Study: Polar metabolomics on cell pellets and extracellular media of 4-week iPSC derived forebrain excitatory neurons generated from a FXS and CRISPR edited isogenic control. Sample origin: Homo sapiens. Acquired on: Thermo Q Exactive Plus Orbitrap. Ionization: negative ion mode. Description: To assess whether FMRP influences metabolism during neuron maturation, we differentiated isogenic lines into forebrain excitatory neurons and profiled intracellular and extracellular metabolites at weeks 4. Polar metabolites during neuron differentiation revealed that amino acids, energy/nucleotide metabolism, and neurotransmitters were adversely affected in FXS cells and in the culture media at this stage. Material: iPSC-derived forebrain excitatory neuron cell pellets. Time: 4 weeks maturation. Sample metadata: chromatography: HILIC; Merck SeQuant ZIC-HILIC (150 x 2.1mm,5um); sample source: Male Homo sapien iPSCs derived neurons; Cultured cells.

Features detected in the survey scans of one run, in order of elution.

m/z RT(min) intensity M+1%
85.039 0.11 1.2e5 -
154.025 0.13 1.1e5 -
117.020 0.18 3.1e5 -
121.029 0.25 2.7e5 -
195.905 0.25 1.0e5 -
154.946 0.25 8.9e4 -
194.905 0.28 7.0e5 -
96.976 0.28 7.9e4 -
272.884 0.30 8.7e4 -
94.003 0.32 7.1e5 -
158.046 0.32 7.0e5 -
117.020 0.32 6.9e5 -
161.082 0.32 6.8e5 -
120.019 0.32 6.1e5 -
216.089 0.32 6.0e5 -
135.030 0.32 5.8e5 -
201.078 0.32 5.7e5 -
155.036 0.32 5.1e5 14
188.057 0.32 4.8e5 -
174.078 0.32 4.8e5 -
76.003 0.32 4.6e5 -
132.019 0.32 4.4e5 -
228.089 0.32 4.1e5 -
176.046 0.32 3.7e5 -
104.024 0.32 3.6e5 -
143.036 0.32 3.4e5 -
100.998 0.32 3.3e5 -
237.089 0.32 3.3e5 -
115.014 0.32 3.2e5 -
97.003 0.32 3.1e5 -
239.105 0.32 3.1e5 -
243.100 0.32 3.1e5 -
177.041 0.32 3.0e5 -
176.057 0.32 3.0e5 -
199.073 0.32 2.9e5 -
115.029 0.32 2.9e5 -
229.084 0.32 2.9e5 -
79.029 0.32 2.8e5 -
255.100 0.32 2.7e5 -
226.073 0.32 2.7e5 -
224.094 0.32 2.6e5 -
223.074 0.32 2.6e5 -
170.046 0.32 2.3e5 -
242.105 0.32 2.3e5 -
189.041 0.32 2.2e5 -
109.003 0.32 2.2e5 -
144.019 0.32 2.1e5 -
251.105 0.32 2.1e5 -
212.058 0.32 2.1e5 -
119.048 0.32 2.0e5 -
201.089 0.32 2.0e5 -
123.030 0.32 2.0e5 -
227.105 0.32 2.0e5 -
230.068 0.32 1.9e5 -
244.084 0.32 1.9e5 -
218.104 0.32 1.9e5 -
119.043 0.32 1.9e5 -
240.089 0.32 1.8e5 -
124.014 0.32 1.8e5 -
121.003 0.32 1.7e5 -
232.084 0.32 1.7e5 -
257.116 0.32 1.7e5 -
266.116 0.32 1.6e5 -
269.116 0.32 1.6e5 -
141.020 0.32 1.6e5 -
92.013 0.32 1.6e5 -
226.110 0.32 1.5e5 -
197.058 0.32 1.5e5 -
186.042 0.32 1.5e5 -
246.100 0.32 1.5e5 -
85.003 0.32 1.4e5 -
139.014 0.32 1.4e5 -
220.084 0.32 1.4e5 -
84.019 0.32 1.4e5 -
134.054 0.32 1.4e5 -
216.053 0.32 1.4e5 -
139.062 0.32 1.4e5 -
278.116 0.32 1.3e5 -
222.078 0.32 1.3e5 -
144.043 0.32 1.2e5 -
188.046 0.32 1.2e5 -
201.041 0.32 1.2e5 -
164.057 0.32 1.2e5 -
182.056 0.32 1.2e5 -
259.095 0.32 1.2e5 -
208.063 0.32 1.2e5 -
96.032 0.32 1.2e5 -
234.100 0.32 1.2e5 -
125.054 0.32 1.2e5 -
231.100 0.32 1.1e5 -
254.105 0.32 1.1e5 -
226.085 0.32 1.1e5 -
123.038 0.32 1.1e5 -
85.039 0.32 1.1e5 -
112.003 0.32 1.0e5 -
102.055 0.32 1.0e5 -
96.019 0.32 1.0e5 -
163.070 0.32 9.6e4 -
181.072 0.32 9.2e4 -
296.127 0.32 8.9e4 -
256.084 0.32 8.8e4 -
245.116 0.32 8.7e4 -
229.073 0.32 8.6e4 -
224.058 0.32 8.5e4 -
209.068 0.32 8.2e4 -
235.074 0.32 8.2e4 -
123.044 0.32 8.0e4 -
89.013 0.35 5.5e5 -
76.987 0.35 3.3e5 -
182.047 0.35 3.0e5 -
84.027 0.35 2.8e5 -
146.046 0.35 1.9e5 -
215.068 0.35 1.4e5 -
120.032 0.35 1.4e5 -
174.030 0.35 1.4e5 -
217.084 0.35 1.3e5 -
194.057 0.35 1.2e5 -
137.054 0.35 1.2e5 -
134.059 0.35 1.2e5 -
215.105 0.35 1.1e5 -
72.992 0.35 1.1e5 -
147.075 0.35 1.1e5 -
145.015 0.35 1.0e5 -
133.065 0.35 1.0e5 -
171.031 0.35 9.9e4 -
204.052 0.35 9.3e4 -
192.041 0.35 9.2e4 -
136.039 0.35 8.5e4 -
126.066 0.35 8.3e4 -
176.071 0.37 1.1e5 -
120.995 0.37 8.7e4 -
139.975 0.45 7.9e4 -
117.020 0.49 3.3e5 -
121.029 0.52 3.0e5 -
154.947 0.54 1.1e5 -
185.154 0.54 1.1e5 -
126.904 0.54 8.5e4 -
76.987 0.57 3.0e5 -
100.998 0.57 2.6e5 -
229.084 0.57 1.2e5 4
213.186 0.59 8.3e4 -
236.094 0.66 9.7e4 -
206.047 0.66 8.7e4 -
141.020 0.69 2.4e5 -
104.024 0.71 5.2e5 -
94.040 0.71 3.9e5 -
219.088 0.71 3.2e5 -
84.019 0.71 2.8e5 -
141.030 0.71 2.8e5 -
99.055 0.71 2.7e5 -
194.057 0.71 2.7e5 -
168.041 0.71 2.5e5 -
139.014 0.71 2.5e5 -
96.032 0.71 2.2e5 -
148.070 0.71 2.2e5 -
134.059 0.71 2.2e5 -
93.028 0.71 2.1e5 -
145.059 0.71 2.0e5 -
120.032 0.71 1.9e5 -
145.015 0.71 1.9e5 -
126.066 0.71 1.9e5 -
137.058 0.71 1.7e5 -
254.116 0.71 1.7e5 -
163.069 0.71 1.7e5 -
192.041 0.71 1.6e5 -
174.086 0.71 1.6e5 -
129.030 0.71 1.5e5 -
108.027 0.71 1.5e5 -
233.104 0.71 1.5e5 -
96.019 0.71 1.4e5 -
151.025 0.71 1.4e5 -
109.998 0.71 1.4e5 -
197.046 0.71 1.4e5 -
133.015 0.71 1.3e5 -
211.082 0.71 1.3e5 -
77.013 0.71 1.2e5 -
148.087 0.71 1.2e5 -
165.030 0.71 1.2e5 -
252.090 0.71 1.2e5 -
185.070 0.71 1.1e5 -
235.084 0.71 1.1e5 -
126.055 0.71 1.1e5 -
225.053 0.71 1.1e5 -
270.100 0.71 1.1e5 -
287.127 0.71 1.1e5 -
145.039 0.71 1.1e5 -
224.069 0.71 1.1e5 -
268.132 0.71 1.0e5 -
143.046 0.71 1.0e5 -
323.138 0.71 9.6e4 -
243.089 0.71 9.6e4 -
254.069 0.71 9.5e4 -
261.111 0.71 9.4e4 -
246.063 0.71 9.4e4 -
80.000 0.71 9.4e4 -
234.063 0.71 9.3e4 -
138.038 0.71 9.2e4 -
229.092 0.71 8.8e4 -
132.029 0.74 3.2e5 -
85.039 0.74 1.9e5 -
148.014 0.74 1.7e5 -
217.109 0.74 1.7e5 -
166.025 0.74 1.5e5 -
178.081 0.74 1.5e5 -
163.025 0.74 1.4e5 -
162.959 0.76 1.5e5 -
157.086 0.76 1.1e5 -
84.044 0.81 2.1e5 -
207.052 0.81 1.5e5 -
82.048 0.81 1.0e5 -
111.008 0.81 8.1e4 -
100.998 0.83 5.6e5 -
131.009 0.83 1.7e5 -
80.024 0.83 1.5e5 -
101.982 0.86 1.6e5 -
83.000 0.86 1.3e5 -
111.038 0.86 1.0e5 -
243.100 0.88 6.3e5 -
115.014 0.88 5.8e5 -
97.003 0.88 5.2e5 -
224.094 0.88 4.4e5 -
229.084 0.88 4.4e5 -
106.048 0.88 4.0e5 -
121.027 0.88 3.9e5 -
257.116 0.88 3.0e5 5
116.034 0.88 2.9e5 -
92.013 0.88 2.8e5 -
220.084 0.88 2.7e5 -
152.082 0.88 2.6e5 -
240.100 0.88 2.6e5 -
164.057 0.88 2.5e5 -
103.029 0.88 2.5e5 -
168.077 0.88 2.3e5 -
227.069 0.88 2.3e5 -
85.003 0.88 2.3e5 -
175.025 0.88 2.2e5 -
195.052 0.88 2.0e5 -
147.075 0.88 1.9e5 -
214.092 0.88 1.9e5 -
106.016 0.88 1.9e5 -
122.054 0.88 1.8e5 -
226.085 0.88 1.7e5 -
233.068 0.88 1.7e5 -
185.057 0.88 1.6e5 -
185.070 0.88 1.6e5 -
250.085 0.88 1.6e5 -
192.052 0.88 1.6e5 -
227.093 0.88 1.6e5 -
121.998 0.88 1.5e5 -
256.121 0.88 1.5e5 -
93.019 0.88 1.5e5 -
96.019 0.88 1.4e5 -
308.127 0.88 1.4e5 -
130.050 0.88 1.3e5 -
283.132 0.88 1.3e5 -
202.109 0.88 1.3e5 -
292.132 0.88 1.3e5 -
309.122 0.88 1.2e5 -
271.132 0.88 1.2e5 -
244.095 0.88 1.2e5 -
283.095 0.88 1.2e5 -
269.080 0.88 1.2e5 -
260.079 0.88 1.1e5 -
248.116 0.88 1.1e5 -
284.091 0.88 1.1e5 -
228.052 0.88 1.1e5 -
260.116 0.88 1.0e5 -
297.111 0.88 1.0e5 -
223.083 0.88 9.6e4 -
224.068 0.88 9.5e4 -
286.106 0.88 9.5e4 -
291.112 0.88 9.3e4 -
113.023 0.90 1.4e5 -
91.039 0.90 1.1e5 -
237.089 0.95 6.0e5 15
232.084 0.95 4.4e5 -
240.089 0.95 3.9e5 -
197.083 0.95 3.8e5 -
251.105 0.95 3.7e5 -
252.100 0.95 3.5e5 -
267.100 0.95 3.2e5 -
106.044 0.95 3.0e5 -
282.111 0.95 2.8e5 -
106.036 0.95 2.8e5 -
195.067 0.95 2.5e5 -
204.052 0.95 2.5e5 -
222.078 0.95 2.4e5 -
234.100 0.95 2.3e5 -
271.095 0.95 2.3e5 -
192.089 0.95 2.2e5 -
144.043 0.95 2.2e5 -
231.100 0.95 2.1e5 -
241.121 0.95 2.1e5 -
256.084 0.95 2.1e5 -
215.105 0.95 2.1e5 -
245.116 0.95 2.0e5 -
242.068 0.95 1.9e5 -
256.095 0.95 1.9e5 -
258.100 0.95 1.9e5 -
208.062 0.95 1.9e5 -
231.089 0.95 1.8e5 -
280.096 0.95 1.8e5 -
181.072 0.95 1.8e5 -
245.079 0.95 1.7e5 -
270.111 0.95 1.7e5 -
229.073 0.95 1.7e5 -
233.068 0.95 1.6e5 -
284.127 0.95 1.6e5 -
235.074 0.95 1.5e5 -
211.081 0.95 1.5e5 -
280.132 0.95 1.5e5 -
224.058 0.95 1.5e5 -
236.094 0.95 1.3e5 -
165.030 0.95 1.3e5 -
226.092 0.95 1.3e5 -
229.109 0.95 1.3e5 -
265.085 0.95 1.3e5 -
254.080 0.95 1.2e5 -
173.065 0.95 1.2e5 -
107.031 0.95 1.2e5 -
298.106 0.95 1.2e5 -
165.066 0.95 1.2e5 -
209.068 0.95 1.2e5 -
279.100 0.95 1.2e5 -
225.078 0.95 1.0e5 -
156.041 0.95 1.0e5 -
211.062 0.95 9.7e4 -
224.069 0.95 9.6e4 -
232.120 0.95 9.2e4 -
231.052 0.95 9.1e4 -
215.010 0.95 8.8e4 -
116.071 0.98 1.3e5 -
133.065 1.02 1.2e5 -
71.012 1.02 8.5e4 -
176.071 1.05 8.0e4 -
95.979 1.12 1.1e5 -
163.025 1.12 9.8e4 -
132.029 1.15 1.8e5 -
96.032 1.15 1.6e5 -
129.030 1.15 1.0e5 -
202.109 1.15 1.0e5 -
188.065 1.15 9.5e4 -
219.052 1.15 8.4e4 -
170.996 1.17 1.1e5 -
212.075 1.17 1.1e5 -
228.932 1.22 1.2e5 -
213.186 1.22 8.4e4 -
106.044 1.24 2.0e5 -
104.024 1.27 5.2e5 -
109.003 1.27 4.2e5 -
84.019 1.27 3.3e5 -
180.041 1.27 2.8e5 -
84.044 1.27 1.7e5 -
120.032 1.27 1.7e5 -
142.061 1.27 1.3e5 -
138.019 1.27 1.3e5 -
112.014 1.27 1.2e5 -
140.034 1.27 1.2e5 -
136.039 1.27 1.2e5 -
130.050 1.27 1.1e5 -
225.078 1.27 1.1e5 -
115.014 1.29 6.3e5 -
97.003 1.29 5.4e5 -
85.003 1.29 3.9e5 -
96.032 1.29 2.7e5 -
122.054 1.29 1.6e5 -
126.055 1.29 1.2e5 -
101.034 1.29 8.8e4 -
231.064 1.29 8.3e4 -
85.039 1.31 2.1e5 -
115.039 1.31 2.0e5 -
102.055 1.31 1.2e5 -
116.071 1.31 1.1e5 -
243.100 1.34 6.2e5 -
230.105 1.34 5.4e5 -
224.094 1.34 4.4e5 -
267.100 1.34 3.9e5 -
232.084 1.34 3.8e5 -
227.069 1.34 3.3e5 -
220.084 1.34 3.2e5 -
222.078 1.34 3.1e5 -
244.084 1.34 3.0e5 -
246.100 1.34 3.0e5 -
190.081 1.34 2.6e5 -
231.100 1.34 2.6e5 -
270.111 1.34 2.5e5 -
296.127 1.34 2.4e5 -
221.068 1.34 2.3e5 -
256.084 1.34 2.2e5 -
273.111 1.34 2.1e5 -
308.127 1.34 1.9e5 -
235.074 1.34 1.9e5 -
226.085 1.34 1.8e5 -
254.116 1.34 1.7e5 -
265.085 1.34 1.6e5 8
244.095 1.34 1.5e5 -
269.080 1.34 1.4e5 -
270.100 1.34 1.4e5 -
279.112 1.34 1.4e5 -
254.080 1.34 1.3e5 -
